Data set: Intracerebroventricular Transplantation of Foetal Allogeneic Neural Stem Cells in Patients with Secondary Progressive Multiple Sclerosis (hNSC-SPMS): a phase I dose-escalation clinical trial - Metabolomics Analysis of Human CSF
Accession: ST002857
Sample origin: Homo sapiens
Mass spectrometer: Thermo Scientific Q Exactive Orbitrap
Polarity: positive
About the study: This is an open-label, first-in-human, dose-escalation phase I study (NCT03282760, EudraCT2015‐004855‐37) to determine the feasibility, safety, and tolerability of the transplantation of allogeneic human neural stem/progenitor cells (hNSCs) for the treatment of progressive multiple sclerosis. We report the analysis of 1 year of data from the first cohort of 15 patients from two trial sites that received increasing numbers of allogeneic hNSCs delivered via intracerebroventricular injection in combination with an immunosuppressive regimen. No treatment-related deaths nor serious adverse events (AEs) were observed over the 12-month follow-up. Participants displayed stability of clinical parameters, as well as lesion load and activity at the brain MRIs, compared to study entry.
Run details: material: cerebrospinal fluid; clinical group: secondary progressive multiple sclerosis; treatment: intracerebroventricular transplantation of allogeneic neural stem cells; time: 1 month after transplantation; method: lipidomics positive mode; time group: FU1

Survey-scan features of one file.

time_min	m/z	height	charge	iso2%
0.42	386.9656	7.1e4	-	-
0.42	204.9933	6.2e4	-	-
0.45	282.2036	2.1e5	-	-
0.45	175.1190	1.7e5	-	-
0.45	457.1987	7.2e4	-	-
0.45	352.9387	6.1e4	-	-
0.45	215.0162	4.3e4	-	-
0.47	739.0209	1.2e5	1	-
0.47	249.0015	1.1e5	-	-
0.47	330.9567	8.2e4	-	-
0.47	598.9773	7.3e4	-	-
0.47	304.0081	6.3e4	-	-
0.47	297.0065	3.9e4	-	-
0.49	519.1963	3.1e5	-	-
0.49	575.0154	2.5e5	1	19
0.49	397.2007	1.8e5	-	-
0.49	135.0803	1.3e5	-	-
0.49	672.9954	8.9e4	-	-
0.49	427.0680	6.2e4	-	-
0.49	180.9783	6.0e4	-	-
0.49	445.9576	5.6e4	-	-
0.49	680.9795	5.5e4	-	-
0.49	754.9979	5.5e4	-	-
0.49	147.1127	4.7e4	-	-
0.49	762.9829	4.7e4	-	-
0.49	261.1308	4.3e4	-	-
0.49	696.9563	4.3e4	-	-
0.49	556.9951	4.2e4	-	-
0.51	657.0182	1.9e5	1	-
0.51	590.9929	1.4e5	-	-
0.51	529.2911	8.4e4	-	-
0.51	821.0236	6.7e4	-	-
0.51	288.0300	6.3e4	-	-
0.51	364.9519	2.9e4	-	-
0.53	508.9902	2.2e5	-	-
0.53	426.9870	2.0e5	-	-
0.53	363.9547	1.4e5	-	-
0.53	360.9580	6.2e4	-	-
0.53	527.9608	5.6e4	-	-
0.53	289.9804	3.9e4	-	-
0.55	217.1045	1.4e5	-	-
0.55	353.0696	1.4e5	-	-
0.55	206.0274	1.3e5	-	-
0.55	248.0046	1.0e5	-	-
0.55	452.9980	9.0e4	-	-
0.55	535.0018	6.6e4	-	-
0.55	617.0046	4.9e4	-	-
0.55	183.0115	4.5e4	-	-
0.57	222.0051	9.3e4	-	-
0.57	140.0681	3.0e4	-	-
0.59	370.9952	5.4e4	-	-
0.59	154.0837	4.7e4	-	-
0.59	198.9890	3.6e4	-	-
0.59	173.0783	3.2e4	-	-
0.61	355.0280	1.6e5	-	-
0.61	288.9919	1.4e5	-	-
0.61	361.0357	9.5e4	-	-
0.61	415.1512	5.0e4	-	-
0.61	357.0249	3.0e4	-	-
0.61	277.1760	2.7e4	-	-
0.64	281.9518	9.2e4	-	-
0.64	241.0359	7.5e4	-	-
0.64	505.1985	4.6e4	-	-
0.64	435.0551	4.5e4	-	-
0.64	417.1239	3.5e4	-	-
0.64	444.9598	3.0e4	-	-
0.64	176.9828	2.8e4	-	-
0.66	345.0465	1.4e5	-	-
0.66	279.0300	1.4e5	-	-
0.66	339.0424	9.3e4	-	-
0.66	286.0369	8.0e4	-	-
0.66	326.0645	7.5e4	-	-
0.66	367.0410	7.0e4	-	-
0.66	301.0117	6.8e4	-	-
0.66	345.0589	6.4e4	-	-
0.66	287.0345	6.2e4	-	-
0.66	367.0285	6.0e4	-	-
0.66	361.0238	5.6e4	-	-
0.66	391.0907	4.9e4	-	-
0.66	347.0439	3.9e4	-	-
0.66	487.2797	3.8e4	-	-
0.66	531.0330	3.2e4	-	-
0.66	221.0868	2.4e4	-	-
0.66	208.1333	2.2e4	-	-
0.68	309.2059	1.6e5	-	-
0.68	369.2621	2.8e4	-	-
0.68	199.1441	2.0e4	-	-
0.70	362.9568	8.0e4	-	-
0.70	331.1879	3.8e4	-	-
0.70	367.2450	2.8e4	-	-
0.70	172.0968	2.4e4	-	-
0.72	181.0145	2.9e4	-	-
0.74	419.0651	8.7e4	-	-
0.74	214.1438	2.9e4	-	-
0.74	240.9756	2.7e4	-	-
0.76	331.1056	3.1e5	-	-
0.76	271.0481	3.1e5	-	-
0.76	333.1185	2.8e5	-	-
0.76	282.0500	2.5e5	-	-
0.76	228.0212	2.1e5	-	-
0.76	265.0897	2.0e5	-	-
0.76	397.0831	1.9e5	1	-
0.76	266.0868	1.7e5	-	-
0.76	334.1159	1.7e5	-	-
0.76	286.0993	1.7e5	-	-
0.76	359.1187	1.4e5	-	-
0.76	249.0576	1.4e5	-	-
0.76	137.7192	1.3e5	-	-
0.76	229.0189	1.3e5	-	-
0.76	250.0555	1.3e5	-	-
0.76	287.0968	1.2e5	-	-
0.76	251.0368	1.2e5	-	-
0.76	375.0301	1.1e5	-	-
0.76	230.0005	1.1e5	-	-
0.76	252.0348	1.1e5	-	-
0.76	343.0885	9.6e4	-	-
0.76	288.0785	9.2e4	-	-
0.76	209.0113	8.7e4	-	-
0.76	230.9807	8.6e4	-	-
0.76	270.0677	8.4e4	-	-
0.76	302.0571	8.0e4	-	-
0.76	230.9981	7.8e4	-	-
0.76	253.0162	7.4e4	-	-
0.76	208.0312	6.7e4	-	-
0.76	271.0652	6.7e4	-	-
0.76	289.0759	6.5e4	-	-
0.76	308.1166	6.2e4	-	-
0.76	268.0886	6.1e4	-	-
0.76	253.9966	5.8e4	-	-
0.76	192.9796	5.7e4	-	-
0.76	210.9907	5.4e4	-	-
0.76	209.0288	4.9e4	-	-
0.76	191.0004	4.6e4	-	-
0.76	254.0140	4.3e4	-	-
0.76	333.0847	4.1e4	-	-
0.76	197.1285	3.9e4	-	-
0.76	400.0832	3.9e4	-	-
0.76	155.1178	3.9e4	-	-
0.76	670.2420	3.3e4	-	-
0.76	762.1785	2.8e4	-	-
0.78	846.4411	3.0e5	1	-
0.78	397.2008	2.7e5	1	-
0.78	295.1175	2.4e5	-	-
0.78	519.1967	2.4e5	1	-
0.78	135.0803	1.9e5	-	-
0.78	488.3001	1.8e5	1	-
0.78	504.2958	1.5e5	1	-
0.78	529.2908	1.3e5	1	-
0.78	516.3319	1.3e5	1	-
0.78	146.1175	6.7e4	-	-
0.78	520.1392	6.0e4	-	-
0.78	488.2629	5.0e4	-	-
0.78	582.2068	4.2e4	-	-
0.78	133.0649	4.1e4	-	-
0.78	513.0064	3.8e4	-	-
0.78	203.0932	2.7e4	-	-
0.80	490.2798	1.5e5	1	-
0.80	515.2745	5.5e4	-	-
0.80	517.2915	3.9e4	-	-
0.80	466.1283	3.8e4	-	-
0.80	154.1222	2.8e4	-	-
0.80	188.1281	2.7e4	-	-
0.80	139.0866	2.5e4	-	-
0.83	455.2534	9.2e4	-	-
0.83	304.2998	3.9e4	-	-
0.83	612.1645	3.1e4	-	-
0.83	448.1172	2.8e4	-	-
0.85	471.0184	3.9e4	-	-
0.85	230.1750	3.5e4	-	-
0.85	261.1307	3.1e4	-	-
0.85	225.0718	3.0e4	-	-
0.87	142.0349	1.3e5	-	-
0.87	206.0774	1.0e5	-	-
0.87	349.0005	7.0e4	-	-
0.87	199.0390	4.4e4	-	-
0.87	486.9955	3.5e4	-	-
0.87	160.1332	3.0e4	-	-
0.87	186.0857	3.0e4	-	-
0.87	350.0016	2.7e4	-	-
0.87	444.9600	2.4e4	-	-
0.87	502.0861	2.4e4	-	-
0.87	175.9853	2.2e4	-	-
0.87	144.0325	2.1e4	-	-
0.89	222.0551	7.9e4	-	-
0.89	404.9933	4.9e4	-	-
0.89	431.0039	4.5e4	-	-
0.89	390.0172	2.5e4	-	-
0.89	242.0893	2.4e4	-	-
0.91	183.0615	1.0e5	-	-
0.91	158.0125	7.8e4	-	-
0.91	353.0694	7.6e4	-	-
0.91	280.9541	5.4e4	-	-
0.91	183.0979	4.0e4	-	-
0.91	431.3153	3.6e4	-	-
0.91	173.0785	2.8e4	-	-
0.91	201.0023	2.2e4	-	-
0.91	206.9890	2.1e4	-	-
0.93	166.0515	9.5e4	-	-
0.93	160.0455	3.2e4	-	-
0.93	508.1887	3.1e4	-	-
0.93	148.1332	3.1e4	-	-
0.93	397.1413	2.9e4	-	-
0.93	241.0495	2.9e4	-	-
0.93	194.1180	2.0e4	-	-
0.96	221.0870	3.7e4	-	-
0.96	199.0754	3.5e4	-	-
0.96	202.0560	3.5e4	-	-
0.96	241.0259	3.4e4	-	-
0.96	200.1132	1.7e4	-	-
0.98	486.0950	8.6e4	-	-
0.98	379.1307	3.1e4	-	-
0.98	179.0763	3.1e4	-	-
0.98	228.2687	2.9e4	-	-
0.98	505.1986	2.6e4	-	-
0.98	381.1670	2.4e4	-	-
0.98	457.1985	1.9e4	-	-
1.00	389.0153	7.3e4	-	-
1.00	282.9497	2.0e4	-	-
1.00	167.1180	1.8e4	-	-
1.02	301.1407	4.4e4	-	-
1.02	489.2245	3.0e4	-	-
1.02	325.0232	3.0e4	-	-
1.02	307.0627	2.3e4	-	-
1.02	375.0772	2.1e4	-	-
1.04	413.0730	2.7e5	1	16
1.04	429.0472	1.2e5	-	-
1.04	244.1030	1.2e5	-	-
1.04	264.1715	4.3e4	-	-
1.04	209.1284	3.6e4	-	-
1.04	487.2802	3.3e4	-	-
1.04	218.1066	2.9e4	-	-
1.04	271.2265	2.9e4	-	-
1.04	162.1489	1.7e4	-	-
1.06	202.1287	5.1e4	-	-
1.06	182.0663	2.3e4	-	-
1.09	309.2060	2.2e5	-	-
1.09	487.0922	1.6e5	1	-
1.09	503.0658	1.1e5	-	-
1.09	297.2036	9.0e4	-	-
1.09	385.1195	7.5e4	-	-
1.09	465.1099	6.3e4	-	-
1.09	448.0995	4.0e4	-	-
1.09	407.1012	4.0e4	-	-
1.09	158.0489	3.8e4	-	-
1.09	331.1883	3.5e4	-	-
1.09	139.0179	2.3e4	-	-
1.09	212.1281	2.1e4	-	-
1.11	181.0146	3.5e4	-	-
1.11	255.2317	3.3e4	-	-
1.11	449.0965	2.7e4	-	-
1.11	221.1174	2.5e4	-	-
1.11	368.0717	2.1e4	-	-
1.11	261.1546	2.0e4	-	-
1.13	260.0804	3.8e4	-	-
1.13	262.1497	3.1e4	-	-
1.13	228.2323	2.6e4	-	-
1.13	305.1094	2.4e4	-	-
1.13	201.0971	2.2e4	-	-
1.15	327.2528	7.9e4	-	-
1.15	206.1751	4.2e4	-	-
1.17	397.0832	3.1e5	1	29
1.17	334.1157	2.9e5	-	-
1.17	161.0658	1.4e5	-	-
1.17	419.0649	1.3e5	-	-
1.17	137.7189	9.8e4	-	-
1.17	326.0933	9.0e4	-	-
1.17	367.0701	7.3e4	-	-
1.17	241.2160	5.8e4	-	-
1.17	169.1335	4.0e4	-	-
1.19	288.0783	3.1e5	-	-
1.19	287.0966	3.1e5	-	-
1.19	230.9981	2.7e5	-	-
1.19	230.9806	2.6e5	-	-
1.19	208.0310	2.3e5	-	-
1.19	270.0675	2.1e5	-	-
1.19	192.9796	1.8e5	-	-
1.19	308.0253	1.7e5	-	-
1.19	268.0885	1.7e5	-	-
1.19	253.9964	1.5e5	-	-
1.19	308.1164	1.5e5	-	-
1.19	290.0581	1.4e5	-	-
1.19	208.0396	1.4e5	-	-
1.19	271.0651	1.3e5	-	-
1.19	272.0472	1.2e5	-	-
1.19	396.0696	9.8e4	-	-
1.19	247.0118	9.6e4	-	-
1.19	291.0378	9.1e4	-	-
1.19	447.1644	9.1e4	-	-
1.19	438.6133	8.4e4	-	-
1.19	327.1468	8.3e4	-	-
1.19	187.1441	5.6e4	-	-
1.19	310.0956	5.0e4	-	-
1.19	333.1023	4.9e4	-	-
1.19	279.2318	4.2e4	-	-
1.19	371.3156	3.9e4	-	-
1.21	373.0814	2.9e5	-	-
1.21	284.0292	2.7e5	-	-
1.21	266.9979	2.7e5	-	-
1.21	192.0911	2.5e5	-	-
1.21	251.0029	2.2e5	-	-
1.21	289.0760	2.1e5	-	-
1.21	194.0298	2.1e5	-	-
1.21	152.0236	2.0e5	-	-
1.21	253.0161	2.0e5	-	-
1.21	472.1023	1.9e5	-	-
1.21	153.0032	1.9e5	-	-
1.21	133.0134	1.9e5	-	-
1.21	185.0822	1.8e5	-	-
1.21	303.0551	1.8e5	-	-
1.21	177.1252	1.6e5	-	-
1.21	170.0341	1.5e5	-	-
1.21	254.0139	1.4e5	-	-
1.21	193.0501	1.4e5	-	-
1.21	194.0473	1.4e5	-	-
1.21	134.6396	1.4e5	-	-
1.21	449.0499	1.3e5	-	-
1.21	235.1178	1.3e5	-	-
1.21	153.0208	1.2e5	-	-
1.21	433.0622	1.2e5	-	-
1.21	265.0190	1.2e5	-	-
1.21	345.1013	1.2e5	-	-
1.21	171.0314	1.1e5	-	-
1.21	291.0556	1.1e5	-	-
1.21	345.0671	9.9e4	-	-
1.21	455.2535	9.6e4	-	-
1.21	273.0450	8.4e4	-	-
1.21	329.0355	8.1e4	-	-
1.21	344.0880	8.1e4	-	-
1.21	147.0656	8.0e4	-	-
1.21	397.2006	6.9e4	-	-
1.21	158.1175	6.7e4	-	-
1.21	273.0272	6.6e4	-	-
1.21	178.4752	6.6e4	-	-
1.21	419.2619	6.3e4	-	-
1.21	345.0845	5.4e4	-	-
1.21	154.0974	4.6e4	-	-
1.21	156.1019	4.3e4	-	-
1.21	243.1189	4.0e4	-	-
1.21	611.1665	3.6e4	-	-
1.21	593.1574	3.5e4	-	-
1.23	382.0440	1.3e5	1	-
1.23	533.1384	1.2e5	-	-
1.23	473.0810	9.8e4	-	-
1.23	333.0849	8.6e4	-	-
1.23	237.0791	6.1e4	-	-
1.23	671.2178	5.6e4	-	-
1.23	222.9688	5.5e4	-	-
1.23	375.0768	5.5e4	-	-
1.23	374.0800	5.3e4	-	-
1.23	146.1539	4.6e4	-	-
1.25	373.2944	2.8e5	1	-
1.25	390.3210	1.7e5	-	-
1.25	140.0018	1.7e5	-	-
1.25	411.2501	1.7e5	-	-
1.25	431.3473	1.3e5	-	-
1.25	401.0749	1.0e5	-	-
1.25	397.2925	9.8e4	-	-
1.25	185.0857	6.8e4	-	-
1.25	632.1906	5.9e4	-	-
1.25	358.3029	4.1e4	-	-
1.27	241.0858	2.5e5	-	-
1.27	558.1715	4.5e4	-	-
1.27	157.0971	3.5e4	-	-
1.29	170.1175	1.5e5	-	-
1.29	128.1071	5.3e4	-	-
1.29	389.0157	5.2e4	-	-
1.29	349.0005	4.9e4	-	-
1.29	218.1751	4.6e4	-	-
1.29	303.0773	4.2e4	-	-
1.29	206.1751	4.0e4	-	-
1.29	199.0753	3.8e4	-	-
1.29	361.1014	3.8e4	-	-
1.29	262.1495	3.8e4	-	-
1.29	183.1128	3.1e4	-	-
1.32	186.0794	2.4e5	-	-
1.32	335.1252	6.2e4	-	-
1.32	313.1434	5.6e4	-	-
1.32	225.1596	5.5e4	-	-
1.32	248.0048	4.4e4	-	-
1.34	251.1638	8.6e4	-	-
1.34	404.9931	4.4e4	-	-
1.34	201.0628	4.2e4	-	-
1.34	362.9571	3.4e4	-	-
1.34	239.1489	3.1e4	-	-
1.34	431.0040	2.8e4	-	-
1.34	204.1166	2.5e4	-	-
1.34	228.2322	2.4e4	-	-
1.36	486.0947	1.4e5	-	-
1.36	582.2068	4.4e4	-	-
1.36	411.0101	4.3e4	-	-
1.36	274.2739	4.1e4	-	-
1.36	290.2688	3.6e4	-	-
1.36	280.9541	3.5e4	-	-
1.36	286.9966	3.3e4	-	-
1.36	273.1672	3.2e4	-	-
1.36	204.9934	3.1e4	-	-
1.36	762.1783	3.0e4	-	-
1.36	179.0763	2.9e4	-	-
1.38	496.3395	1.3e5	-	-
1.38	301.1405	5.2e4	-	-
